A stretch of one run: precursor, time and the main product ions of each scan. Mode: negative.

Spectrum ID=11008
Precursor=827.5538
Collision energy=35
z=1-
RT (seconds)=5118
# Mass,abundance (%)
742.9022,5.5
762.9786,14.4
765.9127,12.0
767.4404,100.0
795.7043,5.6
811.2484,5.8

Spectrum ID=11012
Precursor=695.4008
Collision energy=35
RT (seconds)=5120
# Mass,abundance (%)
415.3996,6.5
441.3585,22.3
445.2621,4.3
451.5125,4.2
463.2482,6.8
631.0464,100.0
677.4494,14.5

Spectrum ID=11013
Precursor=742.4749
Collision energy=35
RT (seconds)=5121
# Mass,abundance (%)
277.1860,9.0
278.2997,7.5
413.2154,4.4
483.3042,6.7
505.3286,100.0
506.3703,76.5

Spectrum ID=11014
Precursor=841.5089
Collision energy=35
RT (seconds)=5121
# Mass,abundance (%)
319.2154,6.4
379.2630,52.5
397.2374,35.9
415.2004,8.8
591.1203,100.0
609.2828,43.3
629.2322,21.9
647.1783,29.2
797.2454,7.4
805.4769,9.5

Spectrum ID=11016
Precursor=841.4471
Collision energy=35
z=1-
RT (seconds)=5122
# Mass,abundance (%)
379.1010,50.8
397.1483,86.9
415.2745,26.5
591.2396,100.0
609.2708,58.9
629.1082,46.2
647.1401,62.6
779.3470,9.8
805.6151,26.1
823.2153,12.3

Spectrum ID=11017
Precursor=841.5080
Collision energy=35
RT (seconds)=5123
# Mass,abundance (%)
249.3158,11.3
379.1284,28.8
397.0367,39.5
415.2009,17.1
591.2786,100.0
609.2866,34.5
629.0847,16.7
647.3266,19.4
795.6193,8.1
823.1359,8.6

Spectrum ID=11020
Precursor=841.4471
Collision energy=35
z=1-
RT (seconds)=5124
# Mass,abundance (%)
379.1579,80.1
397.1321,90.2
398.0160,48.1
591.3268,88.1
592.2961,100.0
610.2650,97.0
629.6203,69.6
630.2558,65.8
647.4720,52.3
648.2442,50.0

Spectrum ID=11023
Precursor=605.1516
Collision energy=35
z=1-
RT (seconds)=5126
# Mass,abundance (%)
269.0320,100.0
443.2352,5.0
473.1980,30.7
545.2853,28.0
563.1739,71.8

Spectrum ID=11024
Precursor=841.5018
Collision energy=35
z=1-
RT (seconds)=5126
# Mass,abundance (%)
379.0423,24.2
380.0729,29.1
397.2659,63.3
591.1247,48.7
592.2674,100.0
610.3779,38.8
648.1437,39.4
780.5147,46.9
782.7569,53.9
806.7040,28.9

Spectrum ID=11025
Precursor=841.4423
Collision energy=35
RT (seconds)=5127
# Mass,abundance (%)
379.2040,32.0
397.0599,52.0
415.3439,24.4
541.2189,9.5
591.2585,100.0
609.1818,37.3
629.2281,11.5
647.2766,27.1
781.5450,9.0
805.3595,10.1

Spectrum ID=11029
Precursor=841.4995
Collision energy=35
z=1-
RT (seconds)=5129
# Mass,abundance (%)
379.0980,60.0
397.1268,79.7
415.1252,34.4
591.2711,100.0
609.2104,37.8
629.1782,29.5
647.1688,21.3
764.6371,33.4
779.5746,17.0
805.4180,43.1

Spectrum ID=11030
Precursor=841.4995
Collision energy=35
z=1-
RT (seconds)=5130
# Mass,abundance (%)
284.2683,62.6
379.1838,44.3
591.1043,83.8
592.4342,51.5
608.9283,69.9
610.1810,54.1
648.2558,100.0
780.3689,96.5
782.3279,75.2
824.6573,61.2

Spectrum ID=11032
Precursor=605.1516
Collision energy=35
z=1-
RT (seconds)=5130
# Mass,abundance (%)
269.0792,100.0
473.2086,28.6
545.1768,32.8
563.2335,54.6

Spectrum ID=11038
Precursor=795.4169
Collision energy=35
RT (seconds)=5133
# Mass,abundance (%)
253.1777,35.5
309.3516,29.5
327.2592,12.1
545.2100,30.1
633.4401,53.3
651.3880,27.4
713.4992,24.2
730.9606,100.0
748.8242,20.4
749.4633,37.6

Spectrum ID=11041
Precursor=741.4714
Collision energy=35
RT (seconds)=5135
# Mass,abundance (%)
277.2620,19.6
279.3156,6.1
505.3285,100.0

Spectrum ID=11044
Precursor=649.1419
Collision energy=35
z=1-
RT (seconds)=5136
# Mass,abundance (%)
517.3704,4.9
534.8372,4.0
605.2523,100.0
610.5392,5.0
631.0028,4.0
631.6337,7.3

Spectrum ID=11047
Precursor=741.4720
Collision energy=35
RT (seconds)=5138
# Mass,abundance (%)
277.2850,16.4
279.3498,5.2
505.3591,100.0

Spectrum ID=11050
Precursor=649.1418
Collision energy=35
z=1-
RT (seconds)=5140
# Mass,abundance (%)
580.7062,4.9
589.5236,4.5
605.1643,100.0
612.1996,4.0
630.2830,6.8
631.5046,7.1

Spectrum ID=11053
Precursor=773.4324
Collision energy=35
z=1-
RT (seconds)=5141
# Mass,abundance (%)
443.4625,71.9
529.2655,33.8
537.4062,64.8
605.1730,70.0
682.8687,48.6
687.0605,91.0
691.0743,28.7
728.8732,54.2
741.1004,33.1
755.5121,100.0

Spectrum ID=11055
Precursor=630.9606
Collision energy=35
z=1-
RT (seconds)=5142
# Mass,abundance (%)
199.2135,25.2
213.1945,19.7
279.3354,22.5
280.8875,100.0
319.0548,19.5
331.0215,89.6
381.0533,48.1
431.0598,45.1
545.0083,32.8
585.2103,19.8

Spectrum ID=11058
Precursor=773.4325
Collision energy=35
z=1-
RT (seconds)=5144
# Mass,abundance (%)
282.6973,26.7
639.2549,22.9
677.0685,26.9
688.3080,25.6
719.5941,37.1
727.1848,31.6
729.2580,100.0
737.5717,23.0
755.2677,35.4
757.4706,25.0

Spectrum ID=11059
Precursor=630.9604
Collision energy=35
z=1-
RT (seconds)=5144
# Mass,abundance (%)
279.0571,32.6
281.0136,100.0
281.7128,36.1
319.0386,32.3
331.2324,29.7
381.1716,32.5
385.2772,26.6
431.1046,16.1
569.2661,21.6
584.0342,18.8

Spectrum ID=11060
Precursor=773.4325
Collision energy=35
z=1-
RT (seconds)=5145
# Mass,abundance (%)
285.2479,16.9
371.2842,53.6
443.3547,20.0
584.1459,16.2
608.4724,14.8
714.3449,52.2
728.1269,100.0
729.7770,16.0
730.3949,18.6
754.8860,69.4

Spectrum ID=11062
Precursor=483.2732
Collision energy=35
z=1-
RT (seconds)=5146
# Mass,abundance (%)
227.1657,6.6
255.3041,100.0
465.4096,4.0

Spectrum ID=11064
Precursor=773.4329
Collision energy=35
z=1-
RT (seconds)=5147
# Mass,abundance (%)
227.1364,37.6
281.2517,50.3
380.9774,32.3
444.3400,60.6
692.6530,30.0
714.3636,46.0
728.6085,82.1
730.1313,58.3
738.2897,58.2
755.0184,100.0

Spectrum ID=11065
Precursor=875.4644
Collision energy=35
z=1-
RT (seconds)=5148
# Mass,abundance (%)
481.0910,18.8
550.9428,29.2
551.5571,23.2
802.6535,22.3
810.5443,28.8
829.3007,100.0
839.3779,30.1
854.9196,62.2
857.1422,37.0
858.0375,36.0

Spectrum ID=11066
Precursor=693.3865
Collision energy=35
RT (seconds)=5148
# Mass,abundance (%)
207.0399,6.1
225.1170,10.2
249.2842,5.7
253.1856,11.9
443.3227,33.0
461.2133,100.0
531.3647,6.5
675.3126,10.0

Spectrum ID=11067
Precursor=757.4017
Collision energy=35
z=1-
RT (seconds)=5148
# Mass,abundance (%)
314.3040,59.3
389.4408,76.7
436.1374,100.0
454.4089,78.9
521.3693,61.3
563.1545,74.5
692.7989,93.7
710.7684,73.6
737.2043,50.8
738.4545,80.1

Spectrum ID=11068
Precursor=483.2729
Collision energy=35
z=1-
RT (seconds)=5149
# Mass,abundance (%)
153.0243,5.0
227.1698,4.0
255.1988,100.0

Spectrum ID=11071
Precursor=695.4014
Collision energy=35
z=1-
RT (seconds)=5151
# Mass,abundance (%)
209.1050,4.1
441.4198,13.6
461.4120,10.9
463.3850,8.8
630.9772,100.0
677.4678,11.6

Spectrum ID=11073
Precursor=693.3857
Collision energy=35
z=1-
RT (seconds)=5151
# Mass,abundance (%)
207.0796,9.3
225.1589,14.3
249.2910,6.7
253.1410,10.2
443.2713,26.9
461.1956,100.0
485.1742,4.3
675.3516,11.1

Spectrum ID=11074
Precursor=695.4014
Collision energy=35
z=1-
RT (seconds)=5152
# Mass,abundance (%)
415.1212,22.7
444.3527,14.7
461.3491,13.0
463.3227,34.3
464.3850,12.1
612.2609,45.6
632.1431,100.0
652.5554,10.4
677.9675,55.1
678.9352,10.4

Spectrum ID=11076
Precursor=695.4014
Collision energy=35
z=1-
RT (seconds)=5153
# Mass,abundance (%)
209.0943,4.4
441.3338,19.9
461.2808,11.1
462.3781,14.0
463.4329,13.7
631.0814,100.0
677.3207,24.3

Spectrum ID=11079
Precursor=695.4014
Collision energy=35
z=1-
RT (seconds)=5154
# Mass,abundance (%)
245.2705,16.7
415.3323,25.9
441.3922,23.7
444.4788,16.7
445.4244,23.1
462.9924,43.1
464.2947,16.9
631.9604,75.2
677.3166,35.7
678.3070,100.0

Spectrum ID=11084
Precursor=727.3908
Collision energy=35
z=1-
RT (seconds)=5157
# Mass,abundance (%)
249.2359,31.2
267.3235,5.0
279.3025,23.5
349.2437,4.8
431.3512,13.4
447.0468,4.3
623.3853,6.1
663.3768,100.0
680.3096,7.2
681.3317,54.6

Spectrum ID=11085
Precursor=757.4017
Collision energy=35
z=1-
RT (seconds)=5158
# Mass,abundance (%)
507.2900,100.0
554.4612,28.3
617.4080,50.1
626.1217,22.0
669.2048,31.1
701.7556,24.9
710.2678,30.7
715.4177,25.9
729.4166,35.3
736.9322,28.4

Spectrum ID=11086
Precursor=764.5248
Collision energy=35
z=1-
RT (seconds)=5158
# Mass,abundance (%)
277.3479,80.9
279.2596,100.0
434.4055,20.6
486.2620,6.3
502.3611,15.7
504.2166,11.7
537.5881,9.8
704.4470,16.6
718.1397,9.3
744.7161,8.4

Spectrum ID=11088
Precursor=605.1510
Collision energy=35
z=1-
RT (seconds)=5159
# Mass,abundance (%)
269.0802,100.0
311.1270,4.3
443.1487,5.8
473.1862,32.8
545.1151,27.1
563.2266,60.3

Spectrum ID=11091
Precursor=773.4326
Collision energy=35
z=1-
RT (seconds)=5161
# Mass,abundance (%)
293.2394,23.5
405.2480,14.6
443.0177,45.7
480.7412,14.6
515.4781,18.7
683.5936,29.4
715.5975,19.1
721.5716,14.5
729.7104,100.0
757.1901,17.7

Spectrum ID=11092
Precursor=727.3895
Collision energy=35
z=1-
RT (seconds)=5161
# Mass,abundance (%)
249.2053,12.1
267.2257,7.4
413.2877,6.0
431.1027,7.9
509.2787,4.5
635.5333,5.2
643.0746,10.4
663.4083,100.0
681.2969,67.4
682.8577,4.5

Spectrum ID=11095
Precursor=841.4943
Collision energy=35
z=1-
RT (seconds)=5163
# Mass,abundance (%)
397.1686,100.0
415.2831,35.5
591.3879,48.6
647.3563,22.2
668.2295,22.5
755.7522,20.9
757.0399,28.1
795.5145,21.4
822.1122,50.5
823.4310,34.4

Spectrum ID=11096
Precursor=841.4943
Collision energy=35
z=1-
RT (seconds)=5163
# Mass,abundance (%)
397.2244,28.7
583.4934,33.4
624.3266,25.2
764.3959,24.0
782.2449,100.0
795.9846,57.5
798.7812,21.0
813.4670,36.4
824.2086,41.7
825.0505,88.3

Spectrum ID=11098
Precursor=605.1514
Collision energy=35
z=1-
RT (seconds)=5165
# Mass,abundance (%)
269.0544,100.0
311.2206,4.1
455.2324,5.1
473.2413,28.3
545.2548,32.5
563.2025,63.3

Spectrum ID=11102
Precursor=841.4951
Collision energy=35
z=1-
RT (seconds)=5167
# Mass,abundance (%)
277.3029,44.0
661.9293,21.2
736.6498,35.4
764.4222,30.9
781.3890,51.2
796.2756,21.8
797.5223,29.1
805.4108,39.6
821.0876,29.0
823.4159,100.0

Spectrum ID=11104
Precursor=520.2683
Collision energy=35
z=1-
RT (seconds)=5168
# Mass,abundance (%)
153.0472,6.9
433.2258,100.0
501.3911,4.0
502.3860,4.2

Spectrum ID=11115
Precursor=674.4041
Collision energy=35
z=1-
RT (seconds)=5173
# Mass,abundance (%)
215.0556,94.8
279.3279,100.0
394.1040,4.9
476.3141,47.4

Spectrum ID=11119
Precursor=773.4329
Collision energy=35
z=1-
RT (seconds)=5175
# Mass,abundance (%)
520.6539,48.6
558.6420,50.8
560.7844,85.3
689.0746,52.1
727.5524,99.8
728.9907,100.0
733.8481,66.8
737.8741,63.9
745.5131,34.9
755.1137,88.8

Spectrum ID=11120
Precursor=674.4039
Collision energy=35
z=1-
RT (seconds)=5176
# Mass,abundance (%)
215.1245,93.8
279.3045,100.0
394.2130,4.2
476.2894,45.4

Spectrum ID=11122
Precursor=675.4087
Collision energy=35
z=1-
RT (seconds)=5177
# Mass,abundance (%)
215.1595,100.0
216.1578,23.6
279.2175,71.5
394.3062,6.7
397.2171,5.1
412.3685,6.3
439.2852,46.2
476.3380,52.2
477.3053,23.5
657.3156,8.4

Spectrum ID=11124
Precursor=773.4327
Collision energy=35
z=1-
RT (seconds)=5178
# Mass,abundance (%)
443.1699,41.6
445.0218,25.3
537.2322,33.7
541.1070,24.2
695.6366,24.8
712.4797,24.2
713.3459,26.0
727.2021,46.2
729.1738,73.9
755.3129,100.0

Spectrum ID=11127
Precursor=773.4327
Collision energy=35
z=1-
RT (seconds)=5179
# Mass,abundance (%)
281.7258,27.1
393.1217,25.3
405.4301,22.6
519.4150,27.2
594.1823,26.1
714.6753,24.6
728.2975,100.0
738.4915,38.5
755.1804,22.6
756.1644,33.5

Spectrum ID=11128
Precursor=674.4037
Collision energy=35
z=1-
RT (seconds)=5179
# Mass,abundance (%)
215.0968,100.0
216.2649,19.3
279.2695,100.0
280.3325,29.2
394.2998,11.8
439.3090,23.9
476.3100,41.9
477.3384,10.5

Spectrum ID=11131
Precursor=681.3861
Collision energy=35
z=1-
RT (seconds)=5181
# Mass,abundance (%)
213.2061,7.4
249.2076,33.1
253.1993,5.7
393.4184,6.5
431.3534,32.3
449.3387,100.0
637.5701,4.6
663.4061,10.2

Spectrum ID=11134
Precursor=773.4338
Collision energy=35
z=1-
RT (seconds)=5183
# Mass,abundance (%)
443.0984,5.7
523.2134,17.4
544.4510,19.4
695.8445,11.5
705.8522,12.7
714.4103,25.2
728.4246,100.0
730.9783,9.2
738.2025,9.7
754.8703,21.3

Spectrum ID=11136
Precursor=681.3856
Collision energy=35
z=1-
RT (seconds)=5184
# Mass,abundance (%)
213.1128,5.7
249.1979,25.0
253.1227,9.2
431.2992,18.3
449.2247,100.0
519.2624,4.3
663.3819,9.8

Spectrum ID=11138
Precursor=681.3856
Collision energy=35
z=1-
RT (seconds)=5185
# Mass,abundance (%)
213.2541,7.2
249.2849,34.2
253.1412,11.0
431.2692,27.4
432.2542,5.2
449.2378,100.0
450.2238,26.7
664.5998,4.8

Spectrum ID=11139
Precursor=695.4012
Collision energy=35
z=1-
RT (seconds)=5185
# Mass,abundance (%)
435.1081,5.7
441.4094,7.8
630.9592,100.0
651.1956,9.1
677.2891,17.8

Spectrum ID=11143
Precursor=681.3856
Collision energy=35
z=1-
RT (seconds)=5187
# Mass,abundance (%)
213.0748,7.8
249.2846,31.6
250.2201,7.9
253.1384,4.7
431.3318,25.8
432.3481,10.5
449.2407,100.0
450.2767,29.0
663.4567,5.2

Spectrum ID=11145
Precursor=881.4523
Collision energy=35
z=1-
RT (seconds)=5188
# Mass,abundance (%)
601.3601,32.9
745.5986,29.0
763.5461,100.0
801.4603,69.3
835.7484,64.8
837.7302,44.7
851.6883,38.0
860.5866,41.0
861.6233,31.2
863.3875,92.2

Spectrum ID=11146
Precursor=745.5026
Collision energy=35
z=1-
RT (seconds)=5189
# Mass,abundance (%)
279.3438,100.0
280.2974,52.5
391.2055,11.2
415.2021,11.7
483.3300,16.0
489.3311,26.1
507.4270,19.5
509.3748,27.2
510.5078,14.6
682.0717,12.2

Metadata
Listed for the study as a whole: Petroselinum crispum, blank sample
Mass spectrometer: LTQ-FT (Thermo Fisher Scientific)
Sample: treatment: greenhouse grown, 34S labeled; tissue: shoot; organism: Petroselinum crispum; cultivar: Paramount
Data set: LC-MS analysis of parsley
